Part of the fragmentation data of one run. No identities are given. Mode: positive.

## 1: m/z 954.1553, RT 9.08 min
MZ | 117.0903 | 175.1290 | 215.1439 | 262.1942 | 737.5020 | 951.1750 | 951.6783 | 952.1714 | 952.6526 | 954.1577
I | 2 | 2 | 2 | 2 | 2 | 4 | 4 | 2 | 12 | 100

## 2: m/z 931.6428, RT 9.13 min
MZ | 99.0804 | 117.0893 | 157.1236 | 175.1331 | 233.1747 | 621.4208 | 928.6489 | 929.1608 | 929.6649 | 931.6440
I | 2 | 2 | 2 | 3 | 4 | 2 | 1 | 5 | 6 | 100

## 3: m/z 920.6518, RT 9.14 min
MZ | 101.0958 | 117.0908 | 175.1328 | 244.1672 | 273.1875 | 302.2069 | 447.2921 | 563.3744 | 737.5062 | 917.1200
I | 52 | 68 | 58 | 100 | 81 | 51 | 57 | 66 | 67 | 56

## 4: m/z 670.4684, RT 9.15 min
MZ | 99.0814 | 108.0860 | 115.0743 | 117.0905 | 175.1326 | 233.1758 | 409.2671 | 667.4386 | 667.7772 | 668.1097
I | 90 | 63 | 100 | 96 | 97 | 80 | 75 | 85 | 93 | 99

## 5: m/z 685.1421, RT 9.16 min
MZ | 115.0748 | 117.0910 | 175.1330 | 233.1781 | 291.2176 | 628.7608 | 629.0961 | 629.4290 | 682.1125 | 682.4545
I | 45 | 91 | 100 | 74 | 47 | 47 | 49 | 44 | 49 | 47

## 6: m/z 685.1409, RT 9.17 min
MZ | 99.0815 | 108.0863 | 117.0919 | 175.1317 | 233.1729 | 446.2842 | 628.7606 | 629.0894 | 682.4521 | 682.7972
I | 47 | 43 | 100 | 54 | 65 | 52 | 51 | 54 | 48 | 60

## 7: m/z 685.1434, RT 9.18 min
MZ | 87.0436 | 115.0768 | 117.0925 | 175.1332 | 233.1771 | 628.7576 | 629.0935 | 629.4277 | 682.1196 | 682.4517
I | 57 | 45 | 81 | 68 | 49 | 61 | 100 | 51 | 57 | 57

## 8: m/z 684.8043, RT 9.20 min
MZ | 99.0805 | 117.0920 | 175.1333 | 233.1728 | 409.2634 | 447.2953 | 628.7603 | 629.0942 | 629.4374 | 682.4500
I | 73 | 86 | 42 | 36 | 35 | 45 | 63 | 100 | 66 | 46

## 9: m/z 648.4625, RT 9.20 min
MZ | 81.0314 | 117.0898 | 130.0997 | 175.1337 | 215.1506 | 223.8109 | 233.1750 | 447.2880 | 505.3273 | 644.7709
I | 54 | 70 | 34 | 58 | 40 | 39 | 57 | 37 | 36 | 100

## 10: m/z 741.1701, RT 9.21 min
MZ | 99.0819 | 117.0888 | 166.1277 | 175.1334 | 233.1754 | 244.1613 | 739.0035 | 739.1815 | 739.5160 | 741.1678
I | 9 | 8 | 6 | 13 | 8 | 5 | 6 | 5 | 12 | 100

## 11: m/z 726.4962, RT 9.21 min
MZ | 99.0798 | 117.0907 | 137.1066 | 175.1302 | 215.1575 | 244.1695 | 722.8364 | 723.4814 | 724.7433 | 726.4888
I | 5 | 7 | 8 | 6 | 6 | 5 | 8 | 5 | 7 | 100

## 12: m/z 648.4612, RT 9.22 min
MZ | 108.0843 | 117.0907 | 130.0981 | 137.1082 | 175.1330 | 233.1743 | 244.1660 | 447.2917 | 621.4088 | 644.7759
I | 69 | 100 | 54 | 54 | 59 | 52 | 48 | 69 | 51 | 47

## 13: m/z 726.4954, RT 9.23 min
MZ | 108.0849 | 115.0744 | 117.0920 | 175.1318 | 233.1729 | 505.3372 | 667.7743 | 722.4801 | 724.2408 | 726.4900
I | 6 | 8 | 9 | 9 | 8 | 6 | 6 | 8 | 6 | 100

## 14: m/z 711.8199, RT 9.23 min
MZ | 99.0815 | 108.0855 | 117.0910 | 175.1330 | 505.3372 | 692.4780 | 707.8163 | 708.1461 | 710.1821 | 711.8126
I | 12 | 13 | 22 | 14 | 8 | 8 | 9 | 16 | 9 | 100

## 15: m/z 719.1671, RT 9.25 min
MZ | 81.0314 | 99.0797 | 117.0906 | 175.1331 | 662.7824 | 663.1185 | 663.4532 | 716.4666 | 716.8076 | 717.4833
I | 30 | 28 | 48 | 34 | 100 | 71 | 64 | 56 | 43 | 31

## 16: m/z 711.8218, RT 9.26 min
MZ | 115.0751 | 117.0913 | 137.1052 | 166.1309 | 175.1329 | 233.1747 | 273.1836 | 708.1470 | 709.4833 | 711.8150
I | 6 | 11 | 10 | 7 | 10 | 9 | 6 | 6 | 7 | 100

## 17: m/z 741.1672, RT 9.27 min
MZ | 117.0913 | 137.1063 | 175.1307 | 186.1250 | 273.1908 | 737.5074 | 738.5110 | 739.1779 | 739.5153 | 741.1658
I | 9 | 5 | 9 | 5 | 5 | 6 | 5 | 8 | 8 | 100

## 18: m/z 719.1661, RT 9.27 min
MZ | 117.0926 | 157.1220 | 175.1304 | 447.2953 | 662.7785 | 663.1133 | 663.4548 | 663.7900 | 716.4625 | 716.8110
I | 76 | 28 | 29 | 30 | 100 | 85 | 73 | 33 | 31 | 39

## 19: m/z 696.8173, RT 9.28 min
MZ | 99.0791 | 108.0862 | 115.0779 | 117.0916 | 175.1310 | 643.4223 | 692.8046 | 693.1329 | 693.4708 | 693.7942
I | 17 | 28 | 18 | 50 | 35 | 22 | 37 | 100 | 51 | 19

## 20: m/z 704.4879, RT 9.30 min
MZ | 115.0730 | 117.0910 | 166.1307 | 175.1345 | 233.1767 | 648.1031 | 648.4373 | 701.4651 | 701.7937 | 702.1245
I | 60 | 100 | 44 | 42 | 43 | 80 | 50 | 51 | 77 | 60

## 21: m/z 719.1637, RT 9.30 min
MZ | 87.0437 | 175.1329 | 233.1749 | 662.7809 | 663.1154 | 663.4495 | 663.7823 | 716.4821 | 716.8126 | 717.1423
I | 24 | 37 | 24 | 100 | 75 | 43 | 27 | 41 | 34 | 39

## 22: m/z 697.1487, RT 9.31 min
MZ | 108.0856 | 115.0729 | 117.0904 | 157.1236 | 166.1257 | 175.1309 | 217.1646 | 233.1759 | 693.4698 | 693.8075
I | 98 | 54 | 100 | 61 | 66 | 54 | 54 | 53 | 77 | 45

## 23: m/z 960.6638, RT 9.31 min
MZ | 99.0788 | 175.1342 | 447.3041 | 793.5364 | 957.1540 | 957.6788 | 958.0049 | 958.1790 | 958.6806 | 960.6641
I | 3 | 4 | 2 | 2 | 2 | 2 | 2 | 5 | 3 | 100

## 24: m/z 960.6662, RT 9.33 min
MZ | 115.0759 | 117.0905 | 175.1340 | 233.1777 | 262.1985 | 349.2540 | 621.4276 | 958.1891 | 958.6800 | 960.6648
I | 1 | 2 | 4 | 1 | 2 | 1 | 1 | 4 | 5 | 100

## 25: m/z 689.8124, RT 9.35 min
MZ | 99.0799 | 108.0856 | 117.0905 | 166.1258 | 175.1318 | 186.1245 | 409.2674 | 686.7866 | 687.1251 | 687.4639
I | 36 | 28 | 100 | 29 | 77 | 34 | 31 | 55 | 54 | 63

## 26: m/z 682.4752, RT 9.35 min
MZ | 99.0842 | 115.0777 | 117.0922 | 157.1220 | 175.1329 | 447.2967 | 505.3377 | 621.4186 | 629.0898 | 679.4598
I | 56 | 59 | 100 | 63 | 74 | 51 | 70 | 58 | 70 | 55

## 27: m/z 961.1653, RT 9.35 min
MZ | 117.0895 | 175.1336 | 291.2151 | 621.4218 | 679.4592 | 958.1883 | 958.6846 | 959.1816 | 959.6563 | 961.1653
I | 1 | 2 | 1 | 1 | 1 | 2 | 4 | 2 | 12 | 100

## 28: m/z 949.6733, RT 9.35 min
MZ | 117.0909 | 175.1315 | 302.2094 | 331.2275 | 621.4233 | 679.4612 | 795.5397 | 945.6359 | 946.1387 | 946.6430
I | 91 | 97 | 69 | 69 | 72 | 100 | 84 | 89 | 99 | 97

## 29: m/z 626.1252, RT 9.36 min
MZ | 99.0820 | 108.0857 | 117.0903 | 175.1331 | 233.1749 | 245.9403 | 541.0096 | 622.0250 | 623.0309 | 624.0391
I | 4 | 6 | 11 | 9 | 4 | 4 | 7 | 15 | 100 | 15

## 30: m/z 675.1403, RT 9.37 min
MZ | 99.0804 | 117.0906 | 175.1306 | 233.1744 | 243.1587 | 447.2924 | 672.1130 | 672.4486 | 672.7773 | 673.1254
I | 52 | 100 | 67 | 84 | 39 | 50 | 96 | 87 | 56 | 45

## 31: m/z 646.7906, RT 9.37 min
MZ | 99.0784 | 108.0845 | 117.0917 | 175.1328 | 215.1461 | 233.1748 | 267.1792 | 389.2516 | 447.2942 | 563.3757
I | 75 | 76 | 85 | 76 | 68 | 100 | 75 | 66 | 94 | 80

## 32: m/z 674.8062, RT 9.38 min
MZ | 99.0800 | 117.0900 | 157.1236 | 175.1303 | 186.1241 | 233.1737 | 505.3371 | 672.1086 | 672.4459 | 672.7813
I | 57 | 70 | 49 | 82 | 40 | 52 | 42 | 91 | 100 | 91

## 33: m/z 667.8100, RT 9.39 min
MZ | 101.0952 | 108.0860 | 115.0736 | 117.0887 | 175.1368 | 186.1247 | 215.1469 | 233.1767 | 389.2470 | 664.1161
I | 50 | 70 | 48 | 100 | 50 | 55 | 56 | 48 | 66 | 76

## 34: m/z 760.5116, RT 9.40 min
MZ | 99.0823 | 117.0911 | 157.1218 | 175.1321 | 438.2847 | 741.5026 | 756.8528 | 758.5204 | 758.8554 | 760.5123
I | 4 | 6 | 6 | 5 | 4 | 5 | 7 | 8 | 5 | 100

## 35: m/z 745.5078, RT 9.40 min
MZ | 117.0912 | 175.1328 | 186.1246 | 621.4130 | 741.4907 | 741.8365 | 742.1667 | 742.8289 | 743.5475 | 745.5042
I | 7 | 8 | 7 | 7 | 16 | 40 | 25 | 7 | 10 | 100

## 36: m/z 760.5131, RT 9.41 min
MZ | 108.0865 | 117.0919 | 175.1379 | 438.2929 | 621.4173 | 712.1414 | 757.5364 | 758.5262 | 758.8627 | 760.5125
I | 5 | 6 | 4 | 4 | 4 | 4 | 4 | 9 | 6 | 100

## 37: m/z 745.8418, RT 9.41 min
MZ | 108.0848 | 175.1318 | 233.1780 | 621.4232 | 726.8243 | 741.8323 | 742.8629 | 743.8511 | 744.1842 | 745.8333
I | 7 | 7 | 8 | 6 | 7 | 6 | 5 | 5 | 13 | 100

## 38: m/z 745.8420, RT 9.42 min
MZ | 108.0851 | 115.0781 | 117.0884 | 175.1302 | 233.1774 | 741.8218 | 742.4891 | 743.8544 | 744.1703 | 745.8393
I | 5 | 5 | 8 | 10 | 5 | 5 | 7 | 5 | 5 | 100

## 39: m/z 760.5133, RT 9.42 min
MZ | 108.0848 | 117.0882 | 137.1052 | 175.1317 | 233.1750 | 475.3051 | 757.0275 | 758.5402 | 758.8643 | 760.5104
I | 6 | 8 | 5 | 5 | 4 | 5 | 7 | 5 | 8 | 100

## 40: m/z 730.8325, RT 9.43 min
MZ | 87.0422 | 99.0809 | 115.0750 | 117.0923 | 166.1318 | 175.1322 | 726.8280 | 727.1611 | 727.4984 | 730.8224
I | 10 | 15 | 18 | 16 | 10 | 19 | 45 | 65 | 41 | 100

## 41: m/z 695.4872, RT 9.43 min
MZ | 108.0846 | 115.0758 | 117.0920 | 157.1240 | 175.1347 | 691.7944 | 692.1267 | 692.4626 | 692.8079 | 695.4846
I | 71 | 57 | 80 | 56 | 82 | 100 | 65 | 97 | 62 | 83

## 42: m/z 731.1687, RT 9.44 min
MZ | 99.0788 | 117.0902 | 166.1274 | 175.1346 | 195.1485 | 233.1739 | 727.1559 | 727.4897 | 729.5206 | 731.1606
I | 10 | 14 | 8 | 8 | 7 | 14 | 15 | 21 | 8 | 100

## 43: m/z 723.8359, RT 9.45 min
MZ | 117.0916 | 175.1315 | 233.1765 | 447.2870 | 667.4520 | 720.4993 | 720.8112 | 721.1427 | 721.4833 | 721.8192
I | 92 | 60 | 66 | 64 | 53 | 53 | 55 | 98 | 100 | 87

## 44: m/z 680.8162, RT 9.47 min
MZ | 99.0802 | 108.0865 | 115.0731 | 117.0905 | 137.1072 | 157.1208 | 215.1481 | 677.4585 | 677.7931 | 678.4531
I | 78 | 69 | 56 | 100 | 58 | 76 | 57 | 78 | 96 | 67

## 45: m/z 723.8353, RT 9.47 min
MZ | 99.0783 | 115.0749 | 117.0915 | 175.1321 | 667.4537 | 667.7908 | 720.8087 | 721.1440 | 721.4866 | 721.8163
I | 37 | 29 | 48 | 51 | 34 | 36 | 100 | 72 | 36 | 36

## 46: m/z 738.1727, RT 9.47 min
MZ | 99.0801 | 117.0905 | 175.1318 | 682.1351 | 682.4607 | 682.8001 | 683.1333 | 735.4844 | 735.8171 | 736.1517
I | 32 | 30 | 32 | 67 | 100 | 40 | 28 | 24 | 20 | 46

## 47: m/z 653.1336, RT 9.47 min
MZ | 99.0797 | 108.0865 | 117.0888 | 175.1314 | 195.1488 | 195.8033 | 389.2616 | 505.3298 | 649.4355 | 649.7801
I | 36 | 50 | 33 | 41 | 32 | 32 | 24 | 36 | 100 | 47

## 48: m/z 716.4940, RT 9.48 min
MZ | 81.0328 | 101.0971 | 175.1311 | 233.1740 | 447.2942 | 696.7950 | 697.1418 | 712.4947 | 714.4894 | 716.4852
I | 9 | 9 | 8 | 10 | 14 | 9 | 8 | 9 | 8 | 100

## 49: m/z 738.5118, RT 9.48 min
MZ | 117.0902 | 175.1313 | 682.1280 | 682.4620 | 682.7894 | 683.1304 | 735.4944 | 735.8222 | 736.1583 | 736.4955
I | 32 | 27 | 65 | 100 | 44 | 34 | 37 | 27 | 32 | 32

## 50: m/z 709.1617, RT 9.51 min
MZ | 99.0816 | 115.0738 | 117.0898 | 175.1345 | 247.8280 | 447.2928 | 706.1336 | 706.4577 | 706.8093 | 707.1295
I | 30 | 30 | 74 | 34 | 40 | 31 | 53 | 67 | 100 | 37

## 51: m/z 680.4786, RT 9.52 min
MZ | 99.0799 | 117.0904 | 157.1180 | 175.1322 | 186.1223 | 247.8276 | 563.3805 | 621.4183 | 677.4579 | 678.1254
I | 49 | 100 | 38 | 41 | 44 | 41 | 39 | 37 | 84 | 37

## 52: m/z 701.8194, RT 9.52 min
MZ | 99.0806 | 117.0907 | 175.1330 | 233.1735 | 648.1091 | 648.4407 | 682.1400 | 697.8050 | 698.1463 | 698.4697
I | 54 | 61 | 100 | 49 | 55 | 91 | 56 | 60 | 87 | 91

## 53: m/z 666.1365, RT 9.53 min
MZ | 108.0866 | 115.0758 | 117.0902 | 175.1319 | 244.1676 | 505.3343 | 563.3754 | 662.7789 | 663.1186 | 663.4453
I | 61 | 47 | 65 | 94 | 50 | 57 | 53 | 93 | 100 | 79

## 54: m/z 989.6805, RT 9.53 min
MZ | 117.0906 | 233.1715 | 291.2191 | 447.2932 | 621.4257 | 795.5406 | 853.5909 | 987.2037 | 987.6855 | 989.6826
I | 4 | 2 | 2 | 1 | 3 | 2 | 2 | 2 | 4 | 100

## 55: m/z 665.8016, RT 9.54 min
MZ | 108.0835 | 117.0900 | 175.1320 | 215.1479 | 233.1742 | 267.1773 | 505.3322 | 662.7803 | 663.1155 | 663.4525
I | 40 | 100 | 53 | 39 | 43 | 55 | 40 | 41 | 83 | 70

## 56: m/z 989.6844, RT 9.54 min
MZ | 115.0722 | 233.1729 | 389.2525 | 503.3193 | 505.3303 | 563.3804 | 682.1499 | 987.2120 | 987.7131 | 989.6849
I | 2 | 4 | 2 | 2 | 2 | 2 | 2 | 2 | 7 | 100

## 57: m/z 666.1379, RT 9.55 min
MZ | 108.0831 | 117.0893 | 215.1489 | 233.1743 | 267.1761 | 447.2941 | 563.3753 | 621.4189 | 662.7825 | 663.1201
I | 39 | 55 | 45 | 56 | 42 | 50 | 48 | 44 | 50 | 100

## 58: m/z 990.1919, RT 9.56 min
MZ | 115.0753 | 563.3822 | 621.4218 | 679.4505 | 738.5023 | 987.2073 | 987.7182 | 988.1972 | 988.6746 | 990.1854
I | 2 | 2 | 3 | 2 | 2 | 4 | 3 | 5 | 12 | 100

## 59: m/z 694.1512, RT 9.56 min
MZ | 108.0874 | 117.0901 | 175.1308 | 233.1707 | 247.8310 | 389.2609 | 691.4622 | 691.7969 | 692.1342 | 692.4582
I | 25 | 58 | 35 | 28 | 33 | 22 | 61 | 100 | 57 | 34

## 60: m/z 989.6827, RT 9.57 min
MZ | 115.0741 | 235.1587 | 737.4990 | 795.5403 | 853.5720 | 985.7248 | 986.1938 | 987.2067 | 987.7030 | 989.6844
I | 1 | 1 | 1 | 2 | 1 | 2 | 1 | 6 | 5 | 100

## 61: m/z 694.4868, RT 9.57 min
MZ | 108.0853 | 115.0736 | 117.0922 | 175.1305 | 186.1244 | 380.2434 | 691.4626 | 691.7943 | 692.1314 | 692.4683
I | 56 | 39 | 38 | 37 | 33 | 38 | 97 | 100 | 74 | 42

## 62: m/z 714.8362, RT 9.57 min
MZ | 81.0327 | 108.0861 | 117.0912 | 233.1728 | 711.1438 | 711.4791 | 711.8137 | 712.1477 | 712.4841 | 714.8328
I | 28 | 32 | 46 | 28 | 45 | 100 | 92 | 93 | 44 | 35

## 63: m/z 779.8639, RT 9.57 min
MZ | 108.0845 | 117.0878 | 186.1244 | 667.7781 | 730.8248 | 775.5269 | 775.8563 | 776.5293 | 778.2092 | 779.8588
I | 8 | 7 | 7 | 7 | 10 | 8 | 14 | 8 | 12 | 100

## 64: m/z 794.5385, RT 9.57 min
MZ | 115.0759 | 175.1324 | 576.3834 | 740.4918 | 790.5434 | 790.8671 | 791.5515 | 792.5551 | 792.8743 | 794.5331
I | 5 | 7 | 5 | 7 | 11 | 5 | 6 | 15 | 10 | 100

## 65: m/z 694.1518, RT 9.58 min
MZ | 115.0767 | 117.0906 | 175.1330 | 233.1729 | 267.1765 | 667.7860 | 691.4647 | 691.7961 | 692.1281 | 692.4612
I | 57 | 77 | 87 | 44 | 52 | 51 | 94 | 100 | 73 | 66

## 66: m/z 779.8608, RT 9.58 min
MZ | 101.0954 | 137.1060 | 175.1340 | 760.1653 | 775.8491 | 776.1841 | 777.0410 | 777.8796 | 778.2023 | 779.8595
I | 5 | 4 | 7 | 6 | 6 | 6 | 8 | 6 | 6 | 100

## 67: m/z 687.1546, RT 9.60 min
MZ | 99.0814 | 137.1060 | 166.1279 | 195.8049 | 215.1518 | 563.3724 | 683.1347 | 683.4746 | 683.8047 | 685.4492
I | 28 | 34 | 37 | 34 | 40 | 28 | 45 | 100 | 51 | 55

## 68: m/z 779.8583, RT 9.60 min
MZ | 89.0576 | 233.1783 | 725.8190 | 775.5327 | 775.8548 | 776.1830 | 776.5322 | 777.5153 | 778.2177 | 779.8596
I | 4 | 4 | 4 | 6 | 6 | 5 | 6 | 5 | 7 | 100

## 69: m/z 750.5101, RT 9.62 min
MZ | 117.0901 | 175.1345 | 697.1411 | 731.1647 | 746.5034 | 746.8288 | 747.1661 | 748.5260 | 748.8303 | 750.5089
I | 14 | 11 | 13 | 11 | 40 | 18 | 13 | 13 | 10 | 100

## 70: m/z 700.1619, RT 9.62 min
MZ | 108.0847 | 117.0905 | 166.1246 | 447.2943 | 563.3750 | 696.8001 | 697.1389 | 697.4746 | 697.8098 | 698.1448
I | 14 | 15 | 13 | 17 | 15 | 84 | 100 | 62 | 27 | 14

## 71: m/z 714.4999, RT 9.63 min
MZ | 115.0743 | 117.0888 | 175.1338 | 710.8132 | 711.1409 | 711.4838 | 711.8052 | 712.1489 | 712.4818 | 714.5050
I | 31 | 45 | 30 | 51 | 59 | 100 | 57 | 49 | 51 | 30

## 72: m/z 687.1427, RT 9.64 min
MZ | 99.0799 | 108.0850 | 115.0744 | 117.0896 | 175.1303 | 215.1508 | 233.1750 | 683.4681 | 685.4554 | 687.1365
I | 15 | 10 | 8 | 15 | 10 | 9 | 17 | 15 | 10 | 100

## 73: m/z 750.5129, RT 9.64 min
MZ | 99.0816 | 108.0858 | 117.0928 | 157.1201 | 730.8273 | 746.5060 | 746.8373 | 747.1763 | 748.8698 | 750.5117
I | 7 | 8 | 7 | 6 | 7 | 12 | 17 | 7 | 9 | 100

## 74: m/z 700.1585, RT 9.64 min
MZ | 99.0793 | 108.0864 | 117.0881 | 157.1231 | 166.1280 | 696.8085 | 697.1439 | 697.4832 | 697.7963 | 698.1378
I | 35 | 41 | 47 | 28 | 34 | 86 | 100 | 86 | 27 | 26

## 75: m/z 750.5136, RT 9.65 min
MZ | 115.0733 | 175.1324 | 215.1440 | 233.1710 | 746.5085 | 746.8230 | 747.5054 | 748.5244 | 748.8571 | 750.5095
I | 6 | 7 | 5 | 6 | 10 | 5 | 5 | 6 | 8 | 100

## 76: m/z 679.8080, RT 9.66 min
MZ | 117.0899 | 175.1336 | 247.8312 | 371.2482 | 438.2801 | 496.3246 | 563.3716 | 676.7946 | 677.1237 | 677.4514
I | 100 | 82 | 39 | 43 | 46 | 36 | 36 | 47 | 79 | 59

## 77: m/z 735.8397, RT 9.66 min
MZ | 175.1338 | 569.3753 | 682.4691 | 716.1467 | 716.4941 | 731.8265 | 732.1643 | 732.4968 | 733.5125 | 735.8321
I | 18 | 20 | 25 | 16 | 17 | 46 | 35 | 21 | 17 | 100

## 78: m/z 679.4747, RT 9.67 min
MZ | 99.0799 | 115.0770 | 117.0928 | 175.1331 | 186.1240 | 247.8296 | 438.2869 | 676.7896 | 677.1216 | 677.4506
I | 26 | 29 | 35 | 39 | 26 | 24 | 35 | 53 | 100 | 62

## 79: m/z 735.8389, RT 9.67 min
MZ | 115.0769 | 117.0903 | 569.3839 | 716.8232 | 731.8282 | 732.1684 | 732.4904 | 733.0189 | 734.1829 | 735.8321
I | 13 | 18 | 15 | 11 | 56 | 19 | 15 | 15 | 12 | 100

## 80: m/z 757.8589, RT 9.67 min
MZ | 117.0905 | 233.1756 | 701.4788 | 701.8086 | 702.1501 | 702.4822 | 754.4960 | 755.1629 | 755.4971 | 755.8325
I | 23 | 27 | 91 | 100 | 56 | 38 | 19 | 41 | 32 | 20

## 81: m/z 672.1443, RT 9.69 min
MZ | 108.0853 | 117.0905 | 137.1065 | 215.1461 | 273.1918 | 505.3365 | 668.1250 | 668.4572 | 668.7963 | 669.1255
I | 10 | 12 | 12 | 9 | 12 | 12 | 34 | 100 | 33 | 16

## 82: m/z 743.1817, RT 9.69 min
MZ | 117.0892 | 175.1328 | 233.1729 | 686.7988 | 687.4778 | 740.1595 | 740.4921 | 740.8232 | 741.1589 | 741.5109
I | 36 | 38 | 37 | 100 | 52 | 48 | 68 | 63 | 47 | 56

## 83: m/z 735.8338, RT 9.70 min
MZ | 117.0897 | 206.1401 | 233.1772 | 682.1299 | 716.1516 | 732.1644 | 732.5047 | 733.8455 | 734.1884 | 735.8352
I | 10 | 6 | 7 | 6 | 10 | 9 | 7 | 9 | 6 | 100

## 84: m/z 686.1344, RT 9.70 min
MZ | 115.0736 | 117.0913 | 137.1062 | 175.1302 | 447.3011 | 682.4647 | 682.7982 | 683.1328 | 683.4690 | 686.1281
I | 15 | 26 | 13 | 21 | 19 | 100 | 56 | 30 | 18 | 94

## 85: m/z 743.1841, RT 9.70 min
MZ | 115.0755 | 305.8708 | 686.8137 | 687.1325 | 687.4646 | 740.1576 | 740.5075 | 740.8371 | 741.1696 | 741.5176
I | 35 | 49 | 64 | 64 | 70 | 98 | 54 | 51 | 100 | 33

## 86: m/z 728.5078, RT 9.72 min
MZ | 81.0332 | 101.0954 | 115.0724 | 117.0895 | 431.2760 | 554.3727 | 725.4875 | 725.8152 | 726.1552 | 726.4910
I | 18 | 19 | 22 | 54 | 22 | 21 | 76 | 100 | 83 | 63

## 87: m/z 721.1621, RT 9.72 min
MZ | 99.0814 | 667.4516 | 667.7897 | 668.1217 | 701.8165 | 717.1653 | 717.4889 | 717.8212 | 719.5133 | 721.1599
I | 25 | 31 | 37 | 21 | 25 | 42 | 92 | 50 | 41 | 100

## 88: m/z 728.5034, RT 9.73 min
MZ | 99.0804 | 117.0897 | 233.1762 | 505.3317 | 687.1567 | 702.1414 | 725.4785 | 725.8250 | 726.1575 | 726.4925
I | 39 | 58 | 38 | 40 | 34 | 33 | 100 | 83 | 81 | 77

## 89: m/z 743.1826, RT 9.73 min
MZ | 117.0864 | 233.1753 | 686.1271 | 686.8027 | 687.1347 | 687.4722 | 687.8044 | 740.1497 | 740.5029 | 741.5197
I | 33 | 29 | 29 | 86 | 100 | 37 | 24 | 36 | 44 | 42

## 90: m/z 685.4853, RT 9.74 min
MZ | 99.0819 | 108.0851 | 117.0902 | 175.1335 | 186.1225 | 505.3352 | 682.1293 | 682.4622 | 682.7960 | 685.4788
I | 31 | 41 | 29 | 30 | 30 | 29 | 64 | 100 | 66 | 43

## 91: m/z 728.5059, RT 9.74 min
MZ | 99.0798 | 175.1294 | 389.2715 | 409.2686 | 447.3006 | 725.4822 | 725.5280 | 725.8161 | 726.1545 | 726.4927
I | 45 | 59 | 42 | 45 | 47 | 93 | 47 | 96 | 100 | 72

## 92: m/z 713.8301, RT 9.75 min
MZ | 99.0787 | 115.0754 | 117.0927 | 175.1337 | 247.8323 | 518.3411 | 709.9939 | 710.8128 | 711.1387 | 711.4730
I | 21 | 22 | 30 | 24 | 28 | 29 | 25 | 46 | 61 | 100

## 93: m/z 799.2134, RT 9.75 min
MZ | 166.1288 | 244.1646 | 389.2733 | 750.1702 | 794.8725 | 795.2060 | 795.5399 | 797.2167 | 797.5663 | 799.2081
I | 11 | 19 | 11 | 10 | 30 | 34 | 32 | 20 | 11 | 100

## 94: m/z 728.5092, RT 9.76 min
MZ | 81.0322 | 117.0907 | 175.1322 | 233.1738 | 247.8248 | 424.2701 | 725.4814 | 725.8157 | 726.1476 | 726.4892
I | 38 | 81 | 45 | 37 | 36 | 41 | 57 | 100 | 88 | 43

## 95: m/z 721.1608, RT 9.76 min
MZ | 117.0910 | 667.4539 | 701.4811 | 717.1524 | 717.4894 | 717.8224 | 718.5124 | 719.1636 | 719.5114 | 721.1596
I | 13 | 8 | 13 | 16 | 35 | 11 | 13 | 9 | 15 | 100

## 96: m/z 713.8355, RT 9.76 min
MZ | 115.0781 | 117.0910 | 175.1312 | 563.3733 | 687.4651 | 710.2220 | 710.4794 | 710.8109 | 711.1407 | 711.4823
I | 35 | 31 | 59 | 34 | 36 | 32 | 51 | 77 | 100 | 100

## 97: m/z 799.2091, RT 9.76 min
MZ | 175.1402 | 397.9591 | 745.8408 | 750.8428 | 794.8789 | 795.2130 | 795.5316 | 797.2139 | 797.5521 | 799.2057
I | 10 | 7 | 7 | 7 | 13 | 24 | 20 | 13 | 16 | 100

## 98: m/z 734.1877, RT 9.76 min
MZ | 87.0440 | 108.0869 | 117.0899 | 175.1336 | 730.4869 | 730.8264 | 731.1613 | 731.4981 | 731.8286 | 732.4971
I | 13 | 10 | 13 | 10 | 18 | 73 | 100 | 54 | 19 | 11

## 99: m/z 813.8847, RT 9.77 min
MZ | 389.2493 | 406.4716 | 525.3515 | 754.8324 | 809.8917 | 810.2233 | 810.5934 | 811.5369 | 812.0383 | 813.8789
I | 5 | 6 | 7 | 6 | 10 | 12 | 7 | 6 | 5 | 100

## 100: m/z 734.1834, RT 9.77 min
MZ | 99.0769 | 173.0759 | 302.2107 | 679.4546 | 730.4844 | 730.8262 | 731.1610 | 731.4980 | 731.8250 | 732.1641
I | 15 | 18 | 14 | 15 | 28 | 85 | 96 | 100 | 51 | 35
